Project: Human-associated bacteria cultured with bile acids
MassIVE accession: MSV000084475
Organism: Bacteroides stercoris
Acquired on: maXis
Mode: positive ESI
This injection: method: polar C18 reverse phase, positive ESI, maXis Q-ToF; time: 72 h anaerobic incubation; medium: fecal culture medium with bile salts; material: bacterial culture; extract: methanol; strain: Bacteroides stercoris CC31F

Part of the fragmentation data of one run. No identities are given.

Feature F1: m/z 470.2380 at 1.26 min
455.2433;100%
171.0785;88%
136.0753;61%
152.0595;52%
361.6811;52%
370.1448;48%
283.1441;48%
397.2003;48%
127.0862;47%
285.1539;44%
141.1010;42%
147.0769;39%
244.1260;38%
300.0401;37%
189.1284;36%
409.0633;34%
326.6866;34%
456.2336;34%
170.0451;33%
186.9726;33%
288.1226;32%
98.0976;31%

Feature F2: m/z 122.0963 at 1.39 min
105.0701;100%
103.0533;52%
79.0545;46%
77.0370;27%
95.0494;23%
104.0578;21%
105.0434;10%
94.0665;5%
91.0545;5%
120.0800;5%
91.0395;5%
81.0341;5%
106.9149;4%
102.0454;4%
78.0436;4%
100.0230;4%
80.0551;4%
122.0976;4%
106.0737;3%

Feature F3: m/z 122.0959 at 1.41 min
105.0693;100%
103.0532;80%
79.0540;36%
77.0383;32%
105.0453;32%
91.0520;15%
95.0490;10%
106.0742;9%
120.0811;7%
102.0476;6%
78.9875;5%
81.0311;4%

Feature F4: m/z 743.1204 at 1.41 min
622.0270;100%
105.0700;32%
122.0946;14%
623.0364;11%
331.1723;6%
540.0172;5%
551.0747;5%
511.0392;5%
453.5313;5%
394.9486;5%
156.0854;5%
283.1240;5%
471.9649;5%
296.1639;4%
628.3649;4%
152.0574;4%
264.0845;4%
303.1627;4%
645.3086;4%
475.0282;4%
265.0337;4%
301.1517;4%

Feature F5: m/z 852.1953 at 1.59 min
231.1707;100%
86.0957;52%
229.1504;29%
622.0301;23%
230.1601;14%
623.0343;11%
496.6011;8%
455.0578;8%
133.0302;8%
671.8715;7%
366.1913;6%
849.2169;6%
87.1003;6%
574.0306;6%
233.1725;6%
415.2805;6%
205.0651;5%
596.7314;5%
644.0093;5%
357.2264;5%
468.8079;5%
500.1091;5%

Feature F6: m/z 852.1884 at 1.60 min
231.1716;100%
229.1553;52%
86.0961;52%
622.0297;33%
232.1722;17%
230.1567;8%
253.1561;6%
116.0734;6%
233.1380;5%
476.2617;5%
544.2252;5%
581.8876;5%
229.0507;5%
715.6190;5%
428.1257;5%
501.0570;5%
623.1989;5%
825.1845;5%
569.8943;4%
761.6867;4%
204.0822;4%
593.2797;4%

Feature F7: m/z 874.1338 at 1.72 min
253.1153;100%
622.0274;100%
166.0888;54%
623.0345;31%
254.1198;23%
253.1477;21%
646.9763;15%
207.1103;15%
523.0557;14%
755.9125;14%
279.1157;12%
329.1690;12%
651.7844;12%
136.0805;12%
132.0665;12%
508.2155;11%
564.6561;11%
676.0255;10%
754.3025;10%
84.0780;10%
168.0697;10%
324.0573;10%

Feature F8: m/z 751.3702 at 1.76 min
751.3701;100%
301.1879;40%
244.1646;26%
155.0823;23%
380.1450;22%
729.9550;18%
417.8943;17%
357.1461;14%
696.8818;14%
329.1123;14%
516.2021;14%
526.2935;14%
634.9219;13%
297.1516;13%
580.2744;13%
711.9391;13%
279.1361;12%
416.1777;12%
491.9426;12%
298.0391;12%
110.0747;11%
226.0782;11%

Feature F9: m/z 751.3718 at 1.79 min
751.3715;100%
244.1672;36%
302.1866;22%
381.1614;19%
526.3098;18%
487.2091;16%
427.0617;16%
616.0203;15%
437.4601;15%
476.2198;14%
538.0183;14%
301.1913;14%
453.3349;14%
596.7248;14%
660.4355;14%
156.0776;14%
279.1374;14%
553.1575;14%
578.1414;14%
380.1487;13%
622.0217;13%
88.9964;13%

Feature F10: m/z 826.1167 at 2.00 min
622.0295;100%
188.0724;37%
623.0336;13%
205.1003;12%
189.0722;3%

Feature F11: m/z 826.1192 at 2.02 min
622.0279;100%
188.0713;33%
205.0983;16%
623.0318;15%
189.0740;6%
146.0622;3%

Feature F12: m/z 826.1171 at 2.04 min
622.0297;100%
188.0714;47%
623.0335;17%
205.0972;15%
189.0743;5%
540.0110;4%
146.0638;4%
624.0330;3%
206.1003;3%

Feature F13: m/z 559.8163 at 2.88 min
185.1656;100%
86.0961;98%
213.1588;86%
245.0880;37%
427.1845;34%
453.7408;29%
258.1067;23%
254.1398;23%
364.1736;22%
435.2826;22%
516.3253;22%
186.1698;21%
548.3622;21%
317.1219;20%
169.1324;19%
426.8101;18%
398.0448;17%
136.0773;16%
338.1422;16%
428.7506;16%
229.1154;16%
401.0278;15%

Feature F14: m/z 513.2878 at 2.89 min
245.1127;100%
120.0798;40%
342.1837;38%
86.0951;35%
427.2670;27%
98.0595;24%
227.0999;22%
300.1732;22%
455.2611;21%
215.1461;20%
84.0438;19%
472.2945;19%
218.1385;18%
486.2619;17%
181.0993;16%
343.1718;16%
246.1230;15%
172.1527;15%
116.0720;15%
358.2091;13%
397.6950;13%
473.2884;13%

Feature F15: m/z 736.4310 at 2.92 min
213.1244;100%
214.1275;17%
638.3513;12%
544.9401;9%
480.1268;8%
271.1960;8%
353.2180;8%
560.2874;8%
612.7789;8%
228.1326;7%
580.1536;7%
603.7122;7%
178.0865;7%
387.1623;7%
369.2074;7%
535.1956;7%
684.0503;7%
169.1314;7%
300.1912;7%
586.0074;7%
653.4104;7%
511.2408;7%

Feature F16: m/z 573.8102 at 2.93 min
187.1079;100%
116.0700;78%
215.1046;48%
110.0712;48%
188.1136;22%
365.1941;18%
117.0731;18%
494.2315;17%
502.2826;13%
229.1531;13%
147.1100;12%
454.2281;11%
411.2114;11%
365.2276;11%
244.0892;10%
255.1726;10%
309.1152;10%
465.7793;10%
477.2083;10%
211.1469;9%
234.1268;9%
324.1610;9%

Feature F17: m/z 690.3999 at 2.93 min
213.1239;100%
211.1430;15%
634.3604;11%
116.0693;9%
633.8541;8%
217.1332;7%
201.1224;7%
183.1463;7%
86.0963;6%
583.3254;6%
299.0780;5%
332.1623;5%
173.1315;4%
251.1587;4%
479.2224;4%
480.2019;4%
330.1811;4%
333.1759;4%
592.3168;4%
546.2876;3%
185.1613;3%
630.8765;3%

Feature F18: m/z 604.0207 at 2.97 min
213.1236;100%
566.3252;20%
116.0695;19%
340.1650;17%
453.2405;15%
197.1275;14%
211.1495;13%
296.2061;13%
84.0424;11%
219.1393;11%
332.1643;10%
454.1547;10%
545.8032;10%
313.1848;9%
395.2739;9%
567.3438;9%
519.3033;9%
463.1569;8%
312.1702;8%
391.2280;8%
332.1898;8%
577.3251;8%

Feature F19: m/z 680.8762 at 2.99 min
213.1249;100%
116.0690;14%
86.0961;11%
214.1260;11%
215.1372;8%
308.1900;5%
183.1514;5%
312.1603;5%
298.1757;5%
187.1496;4%
312.1921;4%
211.1400;4%
421.2813;4%
539.2932;4%
364.2390;4%
229.1578;4%
110.0730;4%
376.2396;4%
391.2376;4%
424.7466;3%
638.3592;3%
469.3236;3%

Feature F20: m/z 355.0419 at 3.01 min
86.0958;100%
265.0267;69%
252.0331;54%
233.0404;29%
309.0291;27%
247.0208;24%
281.0610;20%
197.1297;19%
219.0269;19%
237.0288;19%
223.0589;18%
266.0347;17%
182.0282;17%
308.0392;16%
311.0567;16%
120.0792;15%
202.1049;13%
238.0387;13%
84.0790;13%
282.0596;12%
253.0099;12%
212.0767;11%

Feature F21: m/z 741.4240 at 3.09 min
213.1216;100%
86.0957;19%
594.3457;16%
381.8914;14%
312.1934;13%
116.0736;13%
185.0912;13%
212.1041;13%
214.1236;12%
391.2330;12%
461.5367;12%
300.1870;12%
311.1595;12%
478.2653;11%
571.3077;11%
210.0946;11%
556.2674;10%
470.7981;10%
620.2427;10%
177.1375;10%
301.1461;10%
562.2930;10%

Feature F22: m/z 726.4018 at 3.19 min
245.1136;100%
583.3280;22%
187.1078;21%
475.5193;17%
246.1135;16%
296.1922;16%
624.3761;15%
606.3555;14%
342.1984;13%
197.1272;12%
427.2663;11%
441.2459;11%
395.2610;10%
577.2166;10%
415.2224;10%
381.2394;10%
507.2908;10%
542.3503;10%
136.0735;9%
142.0341;9%
525.3032;9%
350.9668;9%

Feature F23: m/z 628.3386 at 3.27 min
229.1542;100%
187.1084;27%
251.1514;8%
494.2293;8%
458.1835;8%
230.1562;8%
607.3275;6%
461.2815;6%
227.1041;5%
127.0867;5%
86.1000;5%
552.3806;5%
543.2800;4%
215.1001;4%
189.0856;4%
413.1674;4%
229.0812;4%
625.0269;3%
625.3060;3%
467.4004;3%
102.0534;3%
502.2869;3%

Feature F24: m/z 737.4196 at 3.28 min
229.1546;100%
429.2503;19%
187.1454;16%
188.1131;15%
116.0705;14%
585.2493;13%
213.1250;13%
230.1546;12%
543.2505;11%
673.8542;11%
689.4257;10%
183.1538;10%
84.0478;10%
171.1505;9%
186.1369;9%
288.9181;9%
316.1785;9%
479.2351;9%
171.0785;9%
194.8205;9%
407.6672;9%
417.0160;9%

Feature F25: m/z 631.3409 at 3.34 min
229.1535;100%
187.1090;27%
215.1042;23%
223.1583;13%
608.3093;12%
479.2659;9%
295.1896;7%
86.0590;7%
410.9276;7%
457.2585;7%
381.0460;7%
457.2098;7%
184.9686;7%
170.0425;7%
233.1261;7%
580.2862;6%
367.0942;6%
425.2888;6%
478.5684;6%
541.8635;6%
169.1040;6%
294.9433;6%

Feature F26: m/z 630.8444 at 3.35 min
229.1540;100%
187.1093;31%
230.1606;23%
215.1039;20%
251.1464;13%
110.0716;12%
86.0962;10%
342.2414;7%
255.1748;6%
344.1536;5%
506.5050;5%
581.3132;5%
401.7181;5%
576.3102;4%
437.2023;4%
211.1464;4%
366.1715;4%
212.1015;4%
499.7557;4%
187.0531;4%
598.1850;4%
430.2162;4%

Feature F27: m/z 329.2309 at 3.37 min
329.2308;100%
84.9579;12%
201.9534;11%
201.8924;11%
313.2169;10%
137.0674;10%
159.9343;10%
193.0531;9%
247.0838;9%
125.0616;9%
138.0900;9%
252.0883;9%
245.0517;8%
271.0240;8%
153.9944;8%
89.9664;8%
185.9248;8%
212.8688;8%
155.0037;7%
269.9153;7%
314.1443;7%
181.9532;7%

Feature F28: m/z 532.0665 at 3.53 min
182.0268;100%
532.0634;30%
530.0510;23%
183.0295;17%
138.0319;14%
323.0617;12%
454.0934;12%
116.0701;11%
184.0241;11%
195.0349;11%
331.0721;11%
259.0541;10%
154.0352;9%
273.0783;9%
285.0427;8%
380.6875;8%
351.0302;8%
238.0612;8%
265.1356;8%
329.0200;8%
489.1379;7%
229.0821;7%

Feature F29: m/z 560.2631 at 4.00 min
560.2623;100%
558.2395;16%
506.2400;7%
557.2558;5%
516.1840;4%
554.2594;4%
502.7287;4%
482.2268;3%
501.2357;3%
541.2288;3%
432.0998;3%
524.2478;3%
140.0632;3%
522.2019;3%
502.0688;2%
86.0958;2%
261.0307;2%
511.2810;2%
505.6531;2%
309.1425;2%
353.0996;2%
380.1212;2%

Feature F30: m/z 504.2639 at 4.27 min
504.2617;100%
486.2458;24%
442.2616;13%
424.2594;7%
136.9229;6%
178.9489;6%
145.9604;6%
178.8908;5%
374.8588;5%
288.0736;5%
428.9594;5%
216.9801;5%
334.1954;5%
324.9317;4%
336.1655;4%
493.0835;4%
394.2067;4%
407.2484;4%
448.3787;4%
149.9429;4%
465.2809;4%
468.8355;4%

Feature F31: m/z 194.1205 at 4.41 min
135.0437;100%
107.0490;60%
79.0553;16%
136.9287;11%
113.9423;11%
83.9299;11%
178.9243;9%
136.0481;7%
178.1396;7%
190.9704;7%
183.0314;6%
108.0528;6%
148.0903;6%
144.9881;6%
111.0901;5%
123.0905;5%
137.0497;5%
124.0061;5%
86.9879;5%
154.9516;5%
177.0057;5%
152.0008;4%

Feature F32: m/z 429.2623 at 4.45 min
429.2624;100%
197.1305;17%
265.1126;16%
86.0974;14%
172.0699;13%
180.8852;13%
259.1728;12%
176.8941;12%
362.0461;12%
165.1051;11%
303.9035;11%
251.0965;11%
268.1703;11%
400.9504;10%
335.2144;10%
370.8784;10%
251.0592;10%
124.9342;10%
158.8973;9%
243.0534;9%
215.0165;9%
387.0498;8%

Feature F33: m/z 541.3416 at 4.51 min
355.2634;100%
356.2634;18%
374.2770;11%
245.1609;9%
268.1907;9%
330.0170;9%
273.1841;8%
373.2685;8%
163.0794;8%
465.2190;7%
81.0342;7%
235.9172;7%
462.3481;7%
397.1055;7%
330.3955;7%
160.1231;7%
343.8194;7%
443.2959;7%
246.1556;6%
255.0642;6%
398.8191;6%
162.9177;6%

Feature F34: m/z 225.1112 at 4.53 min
207.0356;100%
209.0158;69%
137.9676;57%
81.0692;53%
190.9931;47%
208.0358;42%
211.0212;41%
84.9608;40%
149.9616;34%
170.9060;33%
143.9984;32%
137.0015;31%
133.1025;31%
136.9297;30%
128.9477;29%
178.9597;29%
98.9598;28%
141.9492;28%
160.1179;27%
105.9303;26%
114.9483;26%
174.9848;25%

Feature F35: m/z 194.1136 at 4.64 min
107.0485;100%
135.0447;87%
136.0474;16%
141.9718;15%
179.0759;11%
186.9364;11%
81.0700;10%
165.9445;10%
152.9529;9%
146.9537;9%
170.9314;9%
124.1086;9%
173.0481;8%
114.9511;8%
94.9428;8%
132.9292;7%
156.9751;7%
132.0821;7%
132.9011;7%
154.9411;7%
106.9954;7%
108.0534;6%

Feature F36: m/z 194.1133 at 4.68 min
107.0480;100%
135.0449;98%
194.1171;36%
136.0450;18%
143.9465;17%
108.0517;15%
191.9149;15%
100.9711;12%
112.0770;11%
136.9275;11%
115.0533;11%
137.0912;11%
97.9401;10%
178.1310;10%
131.9520;10%
91.0506;9%
116.9751;9%
111.0805;9%
175.9220;9%
137.9659;8%
134.9258;8%
136.9110;8%

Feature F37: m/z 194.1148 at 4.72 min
135.0435;100%
107.0480;61%
194.1184;11%
136.0472;10%
105.0745;9%
165.1029;8%
102.9693;8%
118.9173;8%
120.0864;8%
170.9133;7%
152.9537;7%
109.9260;7%
180.9108;6%
107.9316;6%
131.9146;6%
149.9373;6%
163.0069;6%
148.0754;5%
180.9862;5%
109.0970;5%
184.9195;5%
114.8614;4%

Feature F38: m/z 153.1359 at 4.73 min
153.1391;100%
102.9672;13%
115.9446;11%
99.0911;9%
76.9302;8%
110.0610;8%
136.9366;7%
96.0803;7%
129.9451;7%
111.0918;7%
125.1057;6%
101.9194;6%
120.9572;6%
112.0967;5%
102.0672;4%
127.0860;4%
88.9512;4%
109.0708;3%

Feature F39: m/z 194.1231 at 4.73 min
135.0447;100%
107.0482;77%
194.1204;15%
188.9244;14%
108.0519;10%
116.9300;10%
97.0759;9%
125.9845;9%
136.0464;9%
152.8971;9%
137.0481;8%
109.0778;8%
125.9541;8%
133.0620;8%
169.1321;8%
102.9508;8%
130.0678;8%
167.0159;8%
148.9762;7%
107.9571;7%
131.0772;7%
101.9497;6%

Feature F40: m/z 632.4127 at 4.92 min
355.2643;100%
465.2546;25%
356.2680;25%
373.2757;24%
447.2424;17%
431.2776;11%
374.2798;6%
466.2576;5%
483.2671;5%
448.2469;5%
428.2678;5%
429.2364;3%

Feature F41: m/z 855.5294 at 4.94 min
855.5264;100%
465.2516;48%
447.2486;35%
453.2653;8%
431.2775;7%
484.2761;6%
466.2548;5%
171.1095;5%
432.2817;4%
101.0722;4%
483.2797;4%
660.3885;4%
722.7759;4%
725.3349;4%
409.2121;4%
410.2610;4%
644.8882;4%
679.3582;4%
688.8554;4%
449.2585;3%
771.3300;3%
355.2565;3%

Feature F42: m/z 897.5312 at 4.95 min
489.2353;100%
491.2323;33%
490.2400;29%
453.2623;22%
431.2780;19%
355.2668;16%
80.9479;8%
373.2753;8%
492.2408;7%
861.5369;7%
465.2648;6%
857.5590;6%
431.2321;5%
432.2847;5%
855.5320;5%
678.8340;4%
337.2699;4%
449.2790;4%
261.1960;4%
897.5327;4%
466.9187;4%
622.8606;4%

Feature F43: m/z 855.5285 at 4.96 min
855.5315;100%
465.2586;59%
447.2487;55%
483.2662;28%
466.2588;21%
355.2604;15%
448.2394;15%
414.3067;11%
484.2666;10%
431.2767;8%
453.2592;8%
515.1154;8%
450.1156;7%
85.0685;7%
445.0600;7%
269.1986;7%
591.6910;6%
688.8630;6%
661.3947;6%
321.2650;6%
467.2621;6%
575.1776;6%

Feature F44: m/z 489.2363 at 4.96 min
465.2520;100%
431.2748;85%
447.2432;56%
453.2567;48%
432.2828;34%
433.2403;27%
80.9477;26%
483.2673;23%
355.2616;22%
489.2402;17%
356.2659;17%
435.2447;16%
430.2354;14%
163.0150;13%
272.9921;13%
197.1160;13%
411.2219;13%
319.1056;13%
431.2402;12%
448.2383;12%
201.1665;11%
449.2659;11%

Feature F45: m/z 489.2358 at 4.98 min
447.2388;100%
453.2574;90%
465.2520;62%
431.2773;48%
80.9477;29%
483.2652;27%
466.2557;23%
411.2191;21%
432.2784;16%
288.3598;14%
241.2045;14%
284.3505;13%
303.1600;13%
347.1390;13%
213.0466;12%
316.0169;12%
355.2678;12%
448.2494;12%
82.9440;12%
184.0075;12%
369.6751;12%
209.9156;11%

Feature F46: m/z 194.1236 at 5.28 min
135.0453;100%
107.0480;43%
170.9127;14%
91.0554;8%
144.0269;8%
153.1385;7%
142.9803;7%
149.0437;7%
169.0766;6%
183.0172;6%
167.0614;6%
154.0764;5%
118.0295;5%
90.9019;5%
154.9425;5%
107.9295;5%
108.9426;5%
92.8959;4%

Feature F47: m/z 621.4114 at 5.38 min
540.0077;100%
477.9901;34%
393.9722;25%
558.0169;25%
475.9948;18%
413.9764;17%
455.9905;14%
541.0164;9%
415.9718;7%
351.9654;7%
269.9378;7%
391.9725;7%
478.9898;6%
457.9824;6%
602.0201;5%
395.9678;5%
416.9558;5%
354.9410;5%
125.9949;5%
270.9830;4%
289.9431;4%
331.9577;4%

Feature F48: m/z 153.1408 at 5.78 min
153.1390;100%
136.9258;16%
97.0780;11%
92.9018;9%
106.0677;8%
111.0907;8%
96.0778;7%
97.9929;5%

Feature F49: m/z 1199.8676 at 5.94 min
415.2826;100%
416.2862;26%
807.5749;22%
433.2932;15%
808.5780;11%
417.2886;4%
809.5818;4%
434.2961;4%

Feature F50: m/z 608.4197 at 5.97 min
357.2803;100%
449.2591;26%
358.2820;24%
431.2477;20%
467.2661;12%
450.2628;7%
339.2696;6%
413.2336;5%
432.2512;5%
403.2735;4%
221.1561;4%
412.2703;4%
403.7747;3%
247.1673;3%

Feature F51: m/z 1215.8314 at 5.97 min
823.5397;100%
824.5421;49%
825.5438;16%
431.2565;6%
826.5458;4%
829.5593;4%

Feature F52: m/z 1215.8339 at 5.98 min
823.5397;100%
824.5416;53%
825.5450;18%
829.5629;7%
431.2559;7%
437.2739;4%
827.5377;3%

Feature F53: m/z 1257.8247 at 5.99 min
473.2399;100%
475.2388;36%
474.2452;26%
476.2437;9%
829.5582;4%

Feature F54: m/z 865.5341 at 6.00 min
473.2411;100%
474.2404;30%
437.2747;17%
478.2873;11%
475.2447;9%
824.5455;8%
476.2421;8%
357.2877;7%
80.9486;7%
563.1898;7%
449.2694;6%
627.4064;6%
472.7526;6%
744.6890;6%
823.5287;6%
477.2351;5%
82.9429;5%
635.8687;5%
778.2130;5%
827.5388;5%
653.6578;5%
113.0614;5%

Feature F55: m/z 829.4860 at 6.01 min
437.1928;100%
437.2639;40%
184.0751;33%
438.2004;27%
357.2842;24%
438.2756;18%
566.5520;16%
415.2874;15%
825.5463;11%
646.3262;11%
449.2658;10%
455.8546;10%
439.2103;9%
265.2850;9%
753.8262;9%
379.1771;8%
633.7957;8%
389.1419;8%
177.0879;7%
205.0779;7%
250.0411;7%
290.0476;7%

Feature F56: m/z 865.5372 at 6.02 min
473.2430;100%
437.2661;54%
475.2329;43%
474.2444;39%
80.9481;32%
476.2408;18%
82.9448;14%
438.2690;13%
431.2507;12%
489.2530;11%
647.8403;10%
586.2222;10%
589.1292;10%
824.5433;10%
826.5623;10%
823.5395;10%
441.2329;9%
473.0778;9%
760.7938;9%
693.3469;9%
823.6324;8%
534.1439;8%

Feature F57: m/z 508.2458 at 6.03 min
449.2552;100%
431.2466;97%
467.2729;52%
413.2422;40%
450.2538;22%
432.2503;19%
468.2715;18%
415.2822;17%
411.1702;14%
197.0898;14%
433.2496;14%
357.1142;13%
367.0179;13%
255.2122;12%
446.1959;12%
109.1028;11%
205.1264;10%
135.9684;10%
104.1052;10%
237.0972;10%
453.2028;10%
324.8954;10%

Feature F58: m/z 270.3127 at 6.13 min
270.3160;100%
206.8901;11%
158.0983;10%
186.2238;9%
102.1280;8%
114.0875;8%
138.9858;7%
187.2260;7%
95.0861;7%
149.9418;7%
230.9341;7%
244.9859;7%
171.9158;7%
175.8911;7%
210.9196;6%
166.8633;6%
210.1828;6%
102.9561;6%
162.9722;6%
230.1499;5%
125.9998;5%
258.9165;5%

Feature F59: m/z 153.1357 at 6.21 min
153.1384;100%
125.1052;16%
96.0807;13%
110.0685;9%
116.9694;7%
84.0654;7%
116.9345;6%
97.0768;6%
109.0723;5%
98.0844;5%

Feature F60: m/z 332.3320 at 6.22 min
240.2701;100%
91.0543;82%
241.2742;32%
184.0786;17%
312.3031;16%
213.9994;16%
170.9145;14%
229.0567;14%
273.0131;14%
83.0826;14%
209.0316;14%
93.0680;13%
213.0577;13%
226.0153;13%
297.1773;13%
313.0503;12%
216.8407;12%
220.9240;11%
168.0477;11%
272.8876;11%
278.8919;11%
200.8579;10%

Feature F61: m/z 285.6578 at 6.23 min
243.1360;100%
109.0337;38%
222.9074;35%
257.2733;26%
165.0300;26%
175.0158;25%
143.1079;23%
159.1171;22%
225.1184;22%
192.9660;22%
153.0586;19%
238.1552;18%
238.7925;18%
240.8801;18%
262.9136;18%
142.9817;16%
283.3199;16%
113.0912;14%
190.9633;13%
202.8780;13%
250.9969;12%
209.1268;10%

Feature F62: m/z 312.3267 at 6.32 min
312.3291;100%
157.1074;13%
284.2936;11%
88.0723;11%
181.0572;11%
131.0786;10%
223.0763;10%
97.0113;10%
109.1011;10%
95.0887;9%
116.1090;9%
225.9531;9%
303.1583;9%
97.1180;8%
219.0650;8%
158.9937;8%
170.1093;8%
228.2305;8%
120.9963;7%
178.0868;7%
250.9842;7%
287.1575;7%

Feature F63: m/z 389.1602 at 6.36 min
247.0464;100%
287.0544;48%
229.0328;44%
91.0538;28%
323.0775;23%
211.0239;20%
288.0611;15%
305.0633;14%
325.0676;7%
351.1688;7%
231.0387;7%
324.0798;7%
249.0524;6%
289.0354;6%
309.1526;6%
248.0446;5%
95.0828;5%
287.0130;5%
247.0801;5%
297.9860;5%
269.0389;5%
372.1280;5%
